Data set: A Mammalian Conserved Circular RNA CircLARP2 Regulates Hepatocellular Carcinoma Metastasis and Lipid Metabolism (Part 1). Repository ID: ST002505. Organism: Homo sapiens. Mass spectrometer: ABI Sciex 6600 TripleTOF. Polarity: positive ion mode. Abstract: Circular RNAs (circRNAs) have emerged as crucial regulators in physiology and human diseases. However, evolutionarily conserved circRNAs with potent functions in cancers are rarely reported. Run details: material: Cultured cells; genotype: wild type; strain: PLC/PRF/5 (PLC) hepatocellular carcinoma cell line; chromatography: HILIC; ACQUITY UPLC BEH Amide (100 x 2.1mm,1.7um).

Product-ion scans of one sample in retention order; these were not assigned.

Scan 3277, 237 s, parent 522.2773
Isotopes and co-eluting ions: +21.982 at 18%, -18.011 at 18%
strong (>30%): 337.260 155.009 88.038
medium (5-30%): 267.073 266.071 263.231 106.048

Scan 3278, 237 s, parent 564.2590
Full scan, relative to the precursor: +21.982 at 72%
strong (>30%): 564.260 547.335 546.290 534.267 534.209 477.227 459.199

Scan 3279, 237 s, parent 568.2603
strong (>30%): 481.244 481.216 463.210
medium (5-30%): 463.237 463.186 427.306 427.286

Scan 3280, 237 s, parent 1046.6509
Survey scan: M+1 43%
strong (>30%): 1046.654
medium (5-30%): 1043.365

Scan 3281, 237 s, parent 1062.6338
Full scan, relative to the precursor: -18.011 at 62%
strong (>30%): 1062.640
weak (<5%): 1046.745 1046.695 1046.649 1046.608

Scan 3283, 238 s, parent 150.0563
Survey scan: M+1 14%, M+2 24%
strong (>30%): 104.060 104.049 77.043

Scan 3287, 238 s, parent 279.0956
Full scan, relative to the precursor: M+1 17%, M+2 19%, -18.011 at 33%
strong (>30%): 149.030
medium (5-30%): 201.045 201.033 196.914 133.037 133.023 104.051 102.049 60.043 57.068
weak (<5%): 150.063 150.049 144.071 136.086 121.026 104.061 97.081 84.041 76.073 61.010 56.053

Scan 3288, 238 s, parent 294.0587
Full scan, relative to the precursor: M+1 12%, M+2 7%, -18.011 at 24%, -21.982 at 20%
strong (>30%): 164.042 130.062 122.035 122.014 105.054 104.054 88.029 86.056 84.042 76.015 56.049 46.066 44.049

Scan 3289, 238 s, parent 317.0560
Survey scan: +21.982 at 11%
strong (>30%): 166.071 155.004

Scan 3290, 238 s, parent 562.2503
strong (>30%): 562.256 475.212 475.187 457.199 223.963

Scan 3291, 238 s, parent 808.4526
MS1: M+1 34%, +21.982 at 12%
strong (>30%): 808.451 184.088
medium (5-30%): 184.069

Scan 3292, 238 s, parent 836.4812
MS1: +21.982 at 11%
strong (>30%): 836.487
medium (5-30%): 833.839 651.562 651.548 651.523 184.069

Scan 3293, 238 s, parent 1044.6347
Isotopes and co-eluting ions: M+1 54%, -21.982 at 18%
strong (>30%): 1044.640
medium (5-30%): 1044.472

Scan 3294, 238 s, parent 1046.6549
strong (>30%): 1046.658
medium (5-30%): 1044.658
weak (<5%): 1043.442 1043.378

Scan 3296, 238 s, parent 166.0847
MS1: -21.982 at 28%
strong (>30%): 151.064 123.077 121.052 120.093 120.076 103.060 93.061 65.038

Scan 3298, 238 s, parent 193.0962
strong (>30%): 120.079 90.016
medium (5-30%): 147.096 121.079 105.066 103.050 93.068 91.048 60.992 59.046 46.066

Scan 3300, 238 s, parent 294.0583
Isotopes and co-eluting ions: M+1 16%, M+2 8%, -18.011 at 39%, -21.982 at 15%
strong (>30%): 164.069 164.033 122.028 104.050 86.057
medium (5-30%): 148.043 146.031 113.042 105.062 105.053 85.046 84.042 83.054

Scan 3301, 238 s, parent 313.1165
strong (>30%): 254.090 254.072 250.078 148.033 133.054 132.046 121.102 120.040 95.081 91.052 85.096 81.065 71.082

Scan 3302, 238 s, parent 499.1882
strong (>30%): 314.274 314.257 313.274 112.056 112.049
medium (5-30%): 394.238 327.242 155.007

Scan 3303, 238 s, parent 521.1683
strong (>30%): 266.089 266.077
medium (5-30%): 434.244 434.215 433.252 278.069 266.059 265.269 264.272 134.025 120.079

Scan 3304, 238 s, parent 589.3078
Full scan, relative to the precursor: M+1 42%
strong (>30%): 589.306 500.273 365.293 299.060 155.005

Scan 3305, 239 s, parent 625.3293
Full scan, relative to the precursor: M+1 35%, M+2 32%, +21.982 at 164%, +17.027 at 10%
strong (>30%): 365.306 184.071
medium (5-30%): 453.298 366.314 364.273 335.077 317.083 317.066 317.046 291.258 291.248 290.256 273.256 221.091 185.090 185.069 184.088 175.152 175.139 155.007 125.129

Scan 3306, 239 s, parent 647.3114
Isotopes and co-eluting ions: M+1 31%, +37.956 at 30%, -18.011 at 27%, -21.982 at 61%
strong (>30%): 485.266 467.247 387.302 283.012
medium (5-30%): 629.341 588.294 405.294 387.272 365.298 295.238

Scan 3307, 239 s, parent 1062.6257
strong (>30%): 1062.630
weak (<5%): 647.308 647.272

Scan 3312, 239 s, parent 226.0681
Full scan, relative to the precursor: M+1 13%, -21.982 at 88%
strong (>30%): 183.062 134.057 84.059 84.051 81.070 77.037

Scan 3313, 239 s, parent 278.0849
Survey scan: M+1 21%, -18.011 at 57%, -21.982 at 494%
strong (>30%): 278.081 235.079 145.070 46.066 40.965

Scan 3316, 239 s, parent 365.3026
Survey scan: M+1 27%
strong (>30%): 365.306 161.130 149.128 147.116 140.133 133.096 129.050 121.106 109.098 109.089 107.080 105.074 97.106 97.069 95.084 91.051 83.080 81.070 79.057 69.066 67.049 55.051

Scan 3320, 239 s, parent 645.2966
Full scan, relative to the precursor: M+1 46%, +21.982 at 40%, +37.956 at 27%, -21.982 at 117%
strong (>30%): 645.300
medium (5-30%): 465.250 465.217 464.245 403.293 385.286 368.312 365.309 363.278 335.082 283.024 264.997 203.054 173.014

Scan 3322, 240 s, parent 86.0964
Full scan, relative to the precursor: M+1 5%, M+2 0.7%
strong (>30%): 86.092

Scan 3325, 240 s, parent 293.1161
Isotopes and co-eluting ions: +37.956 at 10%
strong (>30%): 147.050 104.054 84.041 56.047
medium (5-30%): 182.074 170.059 168.063 164.072 146.067 145.038 145.017 130.062 130.049 122.058 116.072 102.061 102.049 91.016 88.035 87.024 85.008 61.010

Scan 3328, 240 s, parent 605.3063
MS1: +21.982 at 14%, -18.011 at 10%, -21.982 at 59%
strong (>30%): 605.299 587.312 443.248 363.305 363.284 317.058 289.251 271.246 271.227 173.125 155.016 145.100
medium (5-30%): 261.024 215.168 207.168 205.198 189.163 177.155 123.114 121.096 98.987 81.068

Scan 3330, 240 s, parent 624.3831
strong (>30%): 624.383 365.319 364.299 184.071
medium (5-30%): 622.394 589.337 589.292 453.307 444.230 364.315 364.259 363.284 317.055 291.274 291.262 290.254 289.230 272.242 163.132 154.998

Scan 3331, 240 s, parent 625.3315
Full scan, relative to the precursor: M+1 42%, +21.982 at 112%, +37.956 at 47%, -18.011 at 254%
strong (>30%): 365.290
medium (5-30%): 625.335 582.310 453.337 444.236 415.241 366.300 364.173 363.278 335.054 317.075 317.055 291.274 290.263 273.247 265.003 261.027 185.071 184.090 184.067 183.149 155.003

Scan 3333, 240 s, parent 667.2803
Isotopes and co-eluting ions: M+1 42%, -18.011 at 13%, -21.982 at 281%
strong (>30%): 623.193 487.246 487.218 487.181 390.303 286.978 184.074

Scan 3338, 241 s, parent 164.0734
strong (>30%): 119.031 76.018

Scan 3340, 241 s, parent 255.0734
strong (>30%): 220.077 213.110 167.110 123.053 84.086 84.078

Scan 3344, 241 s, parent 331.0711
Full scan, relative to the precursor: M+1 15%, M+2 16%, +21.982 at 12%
strong (>30%): 98.991 40.956

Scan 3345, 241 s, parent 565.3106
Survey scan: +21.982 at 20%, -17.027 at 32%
strong (>30%): 565.319 341.300 155.007
medium (5-30%): 267.275 155.026 109.025 95.089

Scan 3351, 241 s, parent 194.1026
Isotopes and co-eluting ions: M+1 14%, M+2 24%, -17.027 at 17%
strong (>30%): 158.064 149.038 148.038 135.086 135.038 124.047 121.079 107.048 94.071 85.028 84.039 56.049

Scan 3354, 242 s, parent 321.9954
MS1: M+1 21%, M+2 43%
strong (>30%): 84.911

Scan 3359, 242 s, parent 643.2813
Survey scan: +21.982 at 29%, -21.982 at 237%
strong (>30%): 463.225
medium (5-30%): 641.266 625.297 481.210 401.267 401.244 357.033 287.004 286.990 283.005

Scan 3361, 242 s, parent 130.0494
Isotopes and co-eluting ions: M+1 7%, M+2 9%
strong (>30%): 70.066

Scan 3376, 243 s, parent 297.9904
strong (>30%): 136.059
medium (5-30%): 239.104 193.107 163.044 97.024 76.078 61.012

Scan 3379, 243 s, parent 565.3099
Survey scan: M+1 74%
strong (>30%): 341.290 155.019 155.009

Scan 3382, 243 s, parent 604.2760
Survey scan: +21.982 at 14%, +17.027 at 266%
strong (>30%): 604.284
medium (5-30%): 587.363 551.290 545.262 362.280 339.291 339.275 335.080 327.311 327.301 327.285 327.275 288.248 270.228

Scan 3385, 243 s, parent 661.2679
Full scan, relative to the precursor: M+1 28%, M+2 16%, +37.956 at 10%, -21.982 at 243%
strong (>30%): 661.276
medium (5-30%): 659.239 481.250 481.216 481.182 304.960 302.978 302.966

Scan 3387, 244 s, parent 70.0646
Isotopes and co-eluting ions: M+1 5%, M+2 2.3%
strong (>30%): 70.067

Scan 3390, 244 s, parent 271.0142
strong (>30%): 219.077 152.071 134.062 134.054
medium (5-30%): 227.069 220.079 219.092 207.063 176.081 150.042 149.064 84.079

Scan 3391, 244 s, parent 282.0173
strong (>30%): 206.103 151.045

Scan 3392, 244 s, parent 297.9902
strong (>30%): 136.058
medium (5-30%): 116.055 75.023 61.006

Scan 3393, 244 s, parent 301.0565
strong (>30%): 204.095 181.103 169.103 151.092 130.982 124.081 98.058 84.056 70.060

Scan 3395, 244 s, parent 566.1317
strong (>30%): 566.134 322.132 304.131 304.114 277.151 136.077
medium (5-30%): 435.220 435.199 407.248 391.066 347.090 345.051 342.274 322.148 269.091 251.106 249.161 249.148 245.196 245.178 136.064

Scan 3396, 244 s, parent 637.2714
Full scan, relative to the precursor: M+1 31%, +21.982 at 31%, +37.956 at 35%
strong (>30%): 637.265
medium (5-30%): 635.298 457.223 298.994
weak (<5%): 619.267 596.090 457.244 299.004 280.975

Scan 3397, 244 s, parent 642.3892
strong (>30%): 642.384
medium (5-30%): 640.401 640.334 637.297 637.269 624.243 624.211 612.244 365.306 341.170

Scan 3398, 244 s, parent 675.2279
strong (>30%): 675.232
medium (5-30%): 495.150 318.935
weak (<5%): 673.116 495.128 318.957

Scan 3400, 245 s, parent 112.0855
strong (>30%): 94.039 83.916 83.905 83.057 82.054 82.043 43.031
medium (5-30%): 95.055 95.021 83.066 82.060 68.011

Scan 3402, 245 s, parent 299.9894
strong (>30%): 40.962

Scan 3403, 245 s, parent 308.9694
strong (>30%): 188.073 170.053 128.049

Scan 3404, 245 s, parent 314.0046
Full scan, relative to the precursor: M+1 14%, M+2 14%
strong (>30%): 57.065

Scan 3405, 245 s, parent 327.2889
strong (>30%): 195.104 194.094 98.986
medium (5-30%): 251.037 215.036 194.102 153.068 124.052 71.080
